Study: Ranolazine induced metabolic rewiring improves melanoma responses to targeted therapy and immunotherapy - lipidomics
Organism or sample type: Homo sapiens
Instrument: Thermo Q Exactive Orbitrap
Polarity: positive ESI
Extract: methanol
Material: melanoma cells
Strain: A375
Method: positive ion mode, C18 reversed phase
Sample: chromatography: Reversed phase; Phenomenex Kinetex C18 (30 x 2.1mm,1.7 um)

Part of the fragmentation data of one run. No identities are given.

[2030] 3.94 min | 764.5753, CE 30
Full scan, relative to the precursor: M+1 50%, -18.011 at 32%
ms2 = [(56.2720,54),(56.6181,48),(56.8403,40),(86.1984,49),(94.7056,50),(100.2143,57),(102.1283,999),(117.2144,49),(121.0506,57),(182.5583,54),(289.6166,63),(410.4791,65)]

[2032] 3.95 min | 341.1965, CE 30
ms2 = [(52.9332,320),(69.0708,533),(71.0822,370),(83.0863,554),(92.1003,531),(92.1051,791),(95.0860,662),(97.0656,642),(109.1018,999),(121.1019,502),(129.1304,420),(140.8170,415)]

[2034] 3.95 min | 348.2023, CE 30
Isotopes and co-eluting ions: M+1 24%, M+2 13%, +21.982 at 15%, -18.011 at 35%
ms2 = [(92.1041,586),(104.0708,522),(109.0657,774),(169.0861,999),(210.8474,546)]

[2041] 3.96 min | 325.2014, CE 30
ms2 = [(92.1055,810),(109.0662,669),(109.1019,809),(121.1011,904),(123.0808,999),(123.1173,637),(131.9702,678),(281.3129,646)]

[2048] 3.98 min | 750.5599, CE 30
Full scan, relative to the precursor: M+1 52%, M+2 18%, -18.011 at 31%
ms2 = [(54.9868,40),(60.4914,42),(62.8201,45),(67.2624,39),(71.3282,41),(75.2504,42),(88.1127,999),(144.9239,53)]

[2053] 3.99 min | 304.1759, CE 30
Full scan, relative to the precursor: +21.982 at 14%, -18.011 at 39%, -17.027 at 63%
ms2 = [(66.5255,855),(72.0435,909),(75.7959,929),(218.3714,999)]

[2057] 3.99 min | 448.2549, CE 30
ms2 = [(79.9871,208),(88.1127,999),(138.8471,207),(164.0704,215),(289.7088,251)]

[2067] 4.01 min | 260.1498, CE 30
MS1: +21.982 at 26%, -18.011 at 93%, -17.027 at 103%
ms2 = [(56.9017,255),(60.0747,251),(92.1049,999),(101.9894,277),(147.0253,344),(245.8125,358)]

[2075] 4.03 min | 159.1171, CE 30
ms2 = [(92.1045,121),(98.9848,204),(99.0447,145),(99.0809,239),(101.0602,97),(118.1231,214),(131.0855,111),(144.0936,110),(159.1173,999)]

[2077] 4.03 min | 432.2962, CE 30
ms2 = [(88.1128,999),(92.1033,323),(151.1309,148),(429.4561,203)]

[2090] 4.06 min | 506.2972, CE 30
ms2 = [(84.8786,242),(88.1127,999),(120.9342,251),(212.2677,269),(257.2344,253),(403.8470,258)]

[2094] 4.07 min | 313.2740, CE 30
ms2 = [(71.0865,805),(81.0706,577),(83.0817,530),(91.0548,871),(92.1033,647),(95.0864,630),(109.1017,754),(141.9870,573),(149.0239,838),(185.0960,726),(313.2730,999)]

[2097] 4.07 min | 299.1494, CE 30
ms2 = [(69.0713,547),(76.0531,569),(91.0555,617),(92.1007,999),(92.1053,718),(109.1012,698),(225.1285,992),(273.7202,609)]

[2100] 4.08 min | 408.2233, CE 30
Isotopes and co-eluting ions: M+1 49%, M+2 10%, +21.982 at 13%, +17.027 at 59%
ms2 = [(58.0747,938),(62.9243,824),(99.0449,929),(100.0196,843),(111.0215,999)]

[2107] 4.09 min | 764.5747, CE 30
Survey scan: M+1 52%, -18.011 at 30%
ms2 = [(54.2184,64),(69.2486,69),(84.1227,66),(92.1014,128),(102.1282,999),(150.4822,79),(169.5829,73),(220.3874,79)]

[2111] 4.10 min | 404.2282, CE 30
ms2 = [(54.8976,243),(88.1128,999),(92.1017,690),(134.9722,315),(336.6848,325),(362.7773,479)]

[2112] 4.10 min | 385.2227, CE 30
ms2 = [(99.5998,818),(101.9569,899),(115.9513,876),(152.9696,999),(179.6369,906)]

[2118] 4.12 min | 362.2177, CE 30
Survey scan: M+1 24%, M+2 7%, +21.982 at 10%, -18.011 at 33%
ms2 = [(57.9896,531),(63.8856,505),(73.0328,536),(97.0655,999),(126.0662,613),(135.8579,639),(176.0497,630),(255.7853,817),(359.2253,658)]

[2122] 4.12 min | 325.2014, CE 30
ms2 = [(92.1024,842),(109.1020,857),(179.2108,843),(284.2960,999)]

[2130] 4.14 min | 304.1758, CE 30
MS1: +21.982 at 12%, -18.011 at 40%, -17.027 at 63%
ms2 = [(51.3701,614),(56.7492,567),(92.1030,999),(99.3045,595),(109.3214,624),(142.3929,779)]

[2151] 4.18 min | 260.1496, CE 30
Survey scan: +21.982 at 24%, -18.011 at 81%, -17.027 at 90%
ms2 = [(92.1031,999),(109.9324,280),(114.9310,253),(115.8473,268),(137.0956,342),(159.8983,263),(169.8730,268),(205.8336,261)]

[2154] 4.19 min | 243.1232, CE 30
ms2 = [(52.9906,253),(69.0705,382),(81.0705,375),(92.1020,657),(97.0654,999),(111.0445,349),(115.0762,747),(123.0812,412),(137.0964,480)]

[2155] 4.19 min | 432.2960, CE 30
ms2 = [(66.9111,189),(88.1129,999),(92.1039,267),(109.0649,187),(243.1562,270),(351.6559,265)]

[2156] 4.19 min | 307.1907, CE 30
ms2 = [(56.9709,714),(69.1011,686),(74.9817,675),(90.9177,782),(123.0807,999),(283.3514,840)]

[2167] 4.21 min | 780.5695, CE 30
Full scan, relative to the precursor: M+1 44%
ms2 = [(66.9940,227),(73.9627,196),(111.0404,272),(118.1229,999),(214.8244,284),(249.7335,257),(282.9948,277),(337.2349,259)]

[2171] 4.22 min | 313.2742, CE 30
ms2 = [(57.0708,818),(71.0864,703),(91.0550,999),(92.1028,674),(95.0859,478),(109.1016,411),(114.9704,392),(171.0291,407),(176.2144,405),(185.0974,436),(313.2721,791)]

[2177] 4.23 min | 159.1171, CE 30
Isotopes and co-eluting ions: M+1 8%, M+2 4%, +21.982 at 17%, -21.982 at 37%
ms2 = [(55.9948,78),(84.0159,99),(92.1048,143),(98.9850,126),(99.0447,195),(99.0812,186),(118.1229,279),(131.0860,112),(144.0939,150),(159.1171,999)]

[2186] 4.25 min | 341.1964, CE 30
ms2 = [(67.0640,361),(73.9469,407),(92.1006,534),(92.1055,766),(105.9984,389),(109.1020,999),(119.8418,411),(123.0807,515),(173.0964,616)]

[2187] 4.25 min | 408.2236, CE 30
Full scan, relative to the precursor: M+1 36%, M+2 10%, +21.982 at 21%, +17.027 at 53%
ms2 = [(66.9056,902),(88.1126,999),(96.9984,963),(115.8754,831),(146.0724,938),(322.4016,989)]

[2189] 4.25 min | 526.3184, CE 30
ms2 = [(65.9799,246),(88.1129,999),(135.0806,873),(170.9336,305),(209.1169,656),(251.1645,348),(350.0408,318)]

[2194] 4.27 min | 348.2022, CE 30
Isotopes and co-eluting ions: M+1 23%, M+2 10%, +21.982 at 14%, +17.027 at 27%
ms2 = [(69.9487,273),(103.8518,296),(109.0661,342),(169.0861,999),(188.9360,344)]

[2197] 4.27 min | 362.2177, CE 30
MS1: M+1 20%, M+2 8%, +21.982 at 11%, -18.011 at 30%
ms2 = [(58.8994,435),(87.0740,564),(92.1044,999),(225.0090,652)]

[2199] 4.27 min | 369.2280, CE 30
ms2 = [(92.1031,999),(94.0486,261),(104.0273,282),(112.8859,243),(143.1306,263),(192.0635,246),(282.9005,255),(289.7904,252)]

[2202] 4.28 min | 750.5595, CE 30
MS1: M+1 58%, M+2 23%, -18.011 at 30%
ms2 = [(54.9560,43),(78.0808,48),(88.1128,999),(92.1015,99),(130.0073,62),(653.4310,63)]

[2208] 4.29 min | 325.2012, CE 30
ms2 = [(58.9958,487),(83.0499,421),(92.1054,650),(97.0651,573),(121.1008,800),(123.0807,999),(230.0988,498)]

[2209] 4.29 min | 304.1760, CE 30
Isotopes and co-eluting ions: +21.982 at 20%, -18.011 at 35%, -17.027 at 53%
ms2 = [(51.9033,380),(75.8061,441),(92.1035,999),(101.0602,617),(113.5591,454)]

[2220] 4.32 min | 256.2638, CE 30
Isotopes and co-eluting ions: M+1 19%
ms2 = [(59.5369,85),(82.8165,88),(86.8338,114),(90.3714,107),(102.1706,111),(119.2369,100),(142.8121,107),(200.7594,100),(256.2634,999)]

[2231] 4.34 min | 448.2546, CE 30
ms2 = [(88.0548,242),(88.1128,999),(92.1040,264),(234.9886,255)]

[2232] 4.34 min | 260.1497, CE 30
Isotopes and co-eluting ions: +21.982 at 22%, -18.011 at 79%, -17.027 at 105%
ms2 = [(79.0523,683),(92.1055,925),(98.9755,999),(104.0212,843),(109.1013,809),(116.9864,882),(123.0812,727)]

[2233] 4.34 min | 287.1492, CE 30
ms2 = [(61.9921,651),(118.8879,783),(121.1011,925),(133.9025,928),(282.9539,999)]
